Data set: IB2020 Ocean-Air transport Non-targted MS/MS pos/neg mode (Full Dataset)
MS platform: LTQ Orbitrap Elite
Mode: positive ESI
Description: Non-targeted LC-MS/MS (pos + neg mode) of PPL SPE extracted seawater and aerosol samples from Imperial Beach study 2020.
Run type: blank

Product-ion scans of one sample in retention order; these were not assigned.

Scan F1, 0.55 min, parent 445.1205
top (over 60%): 90.976,158.964
mid (5 to 25%): 172.958,172.979,226.952,237.896,240.903,240.967,262.885
low (up to 5%): 104.992,197.832,228.108,332.664,420.798

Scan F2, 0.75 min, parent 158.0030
top (over 60%): 125.002
mid (5 to 25%): 97.007,106.992,148.018,158.002
low (up to 5%): 78.997,102.091,130.008,135.023,143.013,147.989,152.996,153.014

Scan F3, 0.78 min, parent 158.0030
top (over 60%): 125.002
mid (5 to 25%): 97.007,106.992,148.018,158.003
low (up to 5%): 78.997,102.091,120.024,130.008,143.013,147.989

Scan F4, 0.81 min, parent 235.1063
top (over 60%): 235.106
high (25 to 60%): 151.039
mid (5 to 25%): 111.053,113.963,131.974
low (up to 5%): 130.912,134.903,154.989,179.108,207.032,207.055,211.931,224.928,229.927

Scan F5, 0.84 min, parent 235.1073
top (over 60%): 235.105
high (25 to 60%): 151.039
mid (5 to 25%): 111.053,113.963,131.974
low (up to 5%): 84.045,124.140,131.139,154.990,184.929,207.031,211.930,224.927,229.927

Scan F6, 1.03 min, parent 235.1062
top (over 60%): 235.106
high (25 to 60%): 151.039
mid (5 to 25%): 111.053,131.974,207.054
low (up to 5%): 102.922,113.963,154.990,163.028,181.039,207.032,211.930,224.927,229.925

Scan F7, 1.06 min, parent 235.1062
top (over 60%): 235.106
high (25 to 60%): 151.039
mid (5 to 25%): 111.053,131.974
low (up to 5%): 64.087,69.925,93.947,113.963,189.162,207.030,207.053,211.929,224.925,229.925

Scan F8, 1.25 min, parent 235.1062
top (over 60%): 235.106
high (25 to 60%): 151.039
mid (5 to 25%): 111.053,131.974
low (up to 5%): 68.092,90.863,113.964,155.867,197.134,207.030,207.053,211.929,224.926,229.927

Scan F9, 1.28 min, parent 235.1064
top (over 60%): 235.106
high (25 to 60%): 151.039
mid (5 to 25%): 111.053,131.974
low (up to 5%): 55.073,110.930,113.963,154.990,158.999,169.159,197.770,212.117,224.927,229.928

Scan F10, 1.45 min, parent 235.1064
top (over 60%): 235.106
high (25 to 60%): 151.039
mid (5 to 25%): 111.053,131.974
low (up to 5%): 66.019,85.938,86.007,113.963,154.989,193.857,199.915,207.054,224.928,229.927

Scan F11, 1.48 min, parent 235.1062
top (over 60%): 235.106
high (25 to 60%): 151.039
mid (5 to 25%): 111.053,131.974
low (up to 5%): 113.963,180.169,193.121,207.053,211.930,218.940,229.928

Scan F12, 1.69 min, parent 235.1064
top (over 60%): 235.106
high (25 to 60%): 151.039
mid (5 to 25%): 111.053,131.974
low (up to 5%): 113.963,119.904,131.905,141.945,148.989,149.985,184.929,207.031,215.963,229.927

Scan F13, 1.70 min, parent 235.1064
top (over 60%): 235.106
high (25 to 60%): 151.039
mid (5 to 25%): 111.053
low (up to 5%): 113.963,131.974,135.985,190.983,207.032,207.055,224.928,229.927

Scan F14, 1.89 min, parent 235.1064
top (over 60%): 235.106
high (25 to 60%): 151.039
mid (5 to 25%): 111.053
low (up to 5%): 69.058,113.964,123.858,125.873,127.878,131.974,143.821,182.913,207.054,211.930,229.928

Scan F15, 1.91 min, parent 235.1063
top (over 60%): 235.106
high (25 to 60%): 151.039
mid (5 to 25%): 111.053
low (up to 5%): 58.010,66.024,111.885,113.963,131.974,189.089,199.917,207.055,211.942,224.926,229.927

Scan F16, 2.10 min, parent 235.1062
top (over 60%): 235.106
high (25 to 60%): 151.039
mid (5 to 25%): 111.053
low (up to 5%): 70.963,113.963,130.164,131.974,146.861,147.906,170.055,207.053,211.930,223.053,229.927

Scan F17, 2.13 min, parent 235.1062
top (over 60%): 235.106
high (25 to 60%): 151.039
mid (5 to 25%): 111.053
low (up to 5%): 113.964,126.163,131.974,136.943,137.998,168.046,229.929

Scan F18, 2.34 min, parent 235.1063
top (over 60%): 235.106
high (25 to 60%): 151.039
mid (5 to 25%): 111.053
low (up to 5%): 100.852,113.963,121.957,127.121,131.974,143.902,198.799,207.030,207.052,217.959,229.926

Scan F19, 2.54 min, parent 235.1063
top (over 60%): 235.106
high (25 to 60%): 151.039
mid (5 to 25%): 111.053
low (up to 5%): 51.017,53.920,60.065,63.912,113.964,124.000,131.974,170.941,207.054,224.926,229.928

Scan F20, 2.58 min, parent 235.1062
top (over 60%): 235.106
high (25 to 60%): 151.039
mid (5 to 25%): 111.053
low (up to 5%): 70.023,113.963,131.973,139.906,152.022,158.051,159.001,159.925,207.032,224.927,229.927

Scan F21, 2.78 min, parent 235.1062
top (over 60%): 235.106
high (25 to 60%): 151.039
mid (5 to 25%): 111.053
low (up to 5%): 58.087,113.963,131.974,140.825,200.138,214.912,227.146,229.927

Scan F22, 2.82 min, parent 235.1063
top (over 60%): 235.106
high (25 to 60%): 151.039
mid (5 to 25%): 111.053
low (up to 5%): 55.893,83.916,94.118,102.866,113.964,131.974,149.986,159.046,207.030,219.040,229.927

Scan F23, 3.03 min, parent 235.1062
top (over 60%): 235.106
high (25 to 60%): 151.039
mid (5 to 25%): 111.053
low (up to 5%): 56.974,60.979,113.963,131.974,138.847,152.188,175.187,189.071,191.824,207.054,229.927

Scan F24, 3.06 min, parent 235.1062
top (over 60%): 235.106
high (25 to 60%): 151.039
mid (5 to 25%): 111.053
low (up to 5%): 77.098,113.963,131.974,142.120,170.897,186.024,202.127,207.053,213.832,224.927,229.928

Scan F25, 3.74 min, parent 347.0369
top (over 60%): 244.026,323.981,341.993
mid (5 to 25%): 251.002,256.954,262.038,267.044,305.966
low (up to 5%): 51.983,94.885,106.873,128.062,167.020,309.862

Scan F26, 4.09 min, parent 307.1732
top (over 60%): 185.136,307.173
mid (5 to 25%): 186.140
low (up to 5%): 85.084,105.033,153.110,275.147

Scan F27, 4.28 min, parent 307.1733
top (over 60%): 185.136,307.173
mid (5 to 25%): 186.140
low (up to 5%): 85.084,105.033,153.110,275.147

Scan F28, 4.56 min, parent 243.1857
top (over 60%): 243.185
mid (5 to 25%): 187.005,225.021
low (up to 5%): 90.948,93.131,108.957,128.964,134.974,146.974,148.990,172.990,177.034,205.015,241.016

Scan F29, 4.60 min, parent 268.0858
top (over 60%): 244.886,245.047
high (25 to 60%): 263.078
mid (5 to 25%): 136.904,148.019,216.892,216.914,227.037,234.901,243.032,244.911,245.069,251.178,263.057

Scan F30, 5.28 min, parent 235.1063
top (over 60%): 235.106
high (25 to 60%): 151.039
mid (5 to 25%): 111.053
low (up to 5%): 79.028,149.987,162.875,170.203,207.054,217.236,224.801,224.818,229.927

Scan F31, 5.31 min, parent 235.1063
top (over 60%): 151.039,235.106
high (25 to 60%): 111.053
low (up to 5%): 55.002,58.942,69.906,91.946,93.112,105.883,105.961,131.974,207.054

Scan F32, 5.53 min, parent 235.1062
top (over 60%): 235.106
high (25 to 60%): 151.039
mid (5 to 25%): 111.053
low (up to 5%): 55.894,116.101,131.974,137.164,171.181,182.808,190.988,199.170,207.053

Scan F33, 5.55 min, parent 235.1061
top (over 60%): 235.106
high (25 to 60%): 151.039
mid (5 to 25%): 111.053
low (up to 5%): 82.870,131.974,188.111,205.263,229.926

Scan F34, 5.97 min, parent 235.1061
top (over 60%): 235.106
high (25 to 60%): 151.039
mid (5 to 25%): 111.053
low (up to 5%): 62.957,63.096,84.912,113.081,134.087,134.166,141.167,147.845,155.888,229.928

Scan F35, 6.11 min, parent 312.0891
top (over 60%): 289.073
mid (5 to 25%): 253.053,271.061,307.083,312.089
low (up to 5%): 60.962,84.057,107.091,107.133,114.915,152.018,168.948,194.794,215.037

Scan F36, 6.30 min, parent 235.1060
top (over 60%): 235.106
high (25 to 60%): 151.039
mid (5 to 25%): 111.053
low (up to 5%): 54.904,67.027,68.094,75.025,79.895,97.046,109.908,155.025,207.052,229.929

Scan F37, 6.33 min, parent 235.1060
top (over 60%): 235.106
high (25 to 60%): 151.039
mid (5 to 25%): 111.053
low (up to 5%): 51.987,98.875,131.974,159.995,173.855,196.020,221.136

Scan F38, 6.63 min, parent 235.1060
top (over 60%): 235.106
high (25 to 60%): 151.039
mid (5 to 25%): 111.053
low (up to 5%): 59.968,68.969,88.876,124.924,131.974,189.128,207.054,219.808,229.927

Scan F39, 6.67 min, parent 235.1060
top (over 60%): 235.106
high (25 to 60%): 151.039
mid (5 to 25%): 111.053
low (up to 5%): 68.953,204.211,207.054

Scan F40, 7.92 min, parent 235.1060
top (over 60%): 235.106
high (25 to 60%): 151.039
mid (5 to 25%): 111.053
low (up to 5%): 62.943,177.058,192.817,207.053

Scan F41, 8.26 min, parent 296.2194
top (over 60%): 296.217
mid (5 to 25%): 101.886,111.080,117.854,127.120,141.084,149.188,205.040,244.886,279.688,283.225
low (up to 5%): 61.918

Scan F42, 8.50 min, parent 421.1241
top (over 60%): 393.102,398.108,416.118
high (25 to 60%): 375.091
mid (5 to 25%): 380.097,421.127
low (up to 5%): 50.928,56.014,63.055,71.061,126.827,253.101,288.122,355.061

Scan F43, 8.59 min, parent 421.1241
top (over 60%): 393.102,398.107
high (25 to 60%): 375.091,416.118
mid (5 to 25%): 355.065,380.094,421.125
low (up to 5%): 227.164,255.084,275.719,353.050,357.084,373.076,374.728

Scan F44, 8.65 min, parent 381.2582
top (over 60%): 381.261
mid (5 to 25%): 171.063
low (up to 5%): 75.894,85.927,100.944,123.042,132.938,173.079,177.837,191.021,377.336

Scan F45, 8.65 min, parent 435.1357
top (over 60%): 412.123,430.135
high (25 to 60%): 407.117
mid (5 to 25%): 299.005,313.017,317.014,331.031,351.073,369.083,389.109,394.114,435.139
low (up to 5%): 76.000,116.921

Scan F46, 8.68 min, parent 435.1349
top (over 60%): 412.123,430.134
high (25 to 60%): 407.118
mid (5 to 25%): 299.003,313.019,317.014,389.106,394.110,435.140
low (up to 5%): 230.284,284.983,331.031,351.068,371.094

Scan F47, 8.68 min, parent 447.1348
top (over 60%): 424.123,442.134
high (25 to 60%): 419.118
mid (5 to 25%): 401.106,406.114,447.137
low (up to 5%): 70.067,112.033,166.814,431.981

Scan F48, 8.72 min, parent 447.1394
top (over 60%): 424.123,442.133
high (25 to 60%): 419.117
mid (5 to 25%): 260.787,401.106,406.114,447.133
low (up to 5%): 74.017,127.124,186.131,230.764,277.694,442.318,443.813

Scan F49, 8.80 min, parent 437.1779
top (over 60%): 414.124,432.134
high (25 to 60%): 337.138,409.117
mid (5 to 25%): 210.186,219.067,232.075,233.083,237.049,247.099,334.165,391.106,396.107,408.120

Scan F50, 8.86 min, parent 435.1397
top (over 60%): 407.118,412.123,430.134
high (25 to 60%): 389.107
mid (5 to 25%): 369.081,394.111,435.139
low (up to 5%): 351.070,353.090,367.066,371.095,387.092,392.100,425.130

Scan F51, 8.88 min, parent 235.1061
top (over 60%): 235.106
high (25 to 60%): 151.039
mid (5 to 25%): 111.053
low (up to 5%): 152.042

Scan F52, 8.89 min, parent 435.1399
top (over 60%): 412.123,430.134
high (25 to 60%): 407.118
mid (5 to 25%): 389.107,394.111,408.121,413.126,431.137,435.139
low (up to 5%): 243.047,257.063,369.081,371.096,395.114

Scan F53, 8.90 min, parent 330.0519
top (over 60%): 307.036,325.046
mid (5 to 25%): 330.052
low (up to 5%): 289.024,324.044

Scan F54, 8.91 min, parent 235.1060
top (over 60%): 235.106
high (25 to 60%): 151.039
mid (5 to 25%): 111.053

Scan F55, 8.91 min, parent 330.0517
top (over 60%): 307.035,325.046
mid (5 to 25%): 330.051
low (up to 5%): 289.023

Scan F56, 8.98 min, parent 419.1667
top (over 60%): 391.146
high (25 to 60%): 409.155
mid (5 to 25%): 66.092,119.908,365.876,373.135,394.123,395.147
low (up to 5%): 124.043,157.091,177.871,199.044,219.060,263.148

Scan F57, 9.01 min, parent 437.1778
top (over 60%): 409.118,432.134
high (25 to 60%): 218.060,414.122
mid (5 to 25%): 204.044,205.052,219.068,232.075,297.009,353.066,371.079,391.106,408.118,437.183

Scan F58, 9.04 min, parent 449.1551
top (over 60%): 421.133,426.139,444.149
mid (5 to 25%): 72.967,178.222,181.053,274.047,361.234,369.081,377.309,383.096,403.123,407.118,408.128

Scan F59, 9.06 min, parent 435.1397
top (over 60%): 407.118
high (25 to 60%): 389.107,412.123
mid (5 to 25%): 369.081,408.121,430.134
low (up to 5%): 353.083,371.095,387.092,390.111,394.112,413.126,431.144,435.139

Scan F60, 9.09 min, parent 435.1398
top (over 60%): 407.118
high (25 to 60%): 389.107,412.123
mid (5 to 25%): 369.081,430.134
low (up to 5%): 351.072,353.084,367.065,371.095,387.091,394.111,425.126,431.154,435.139
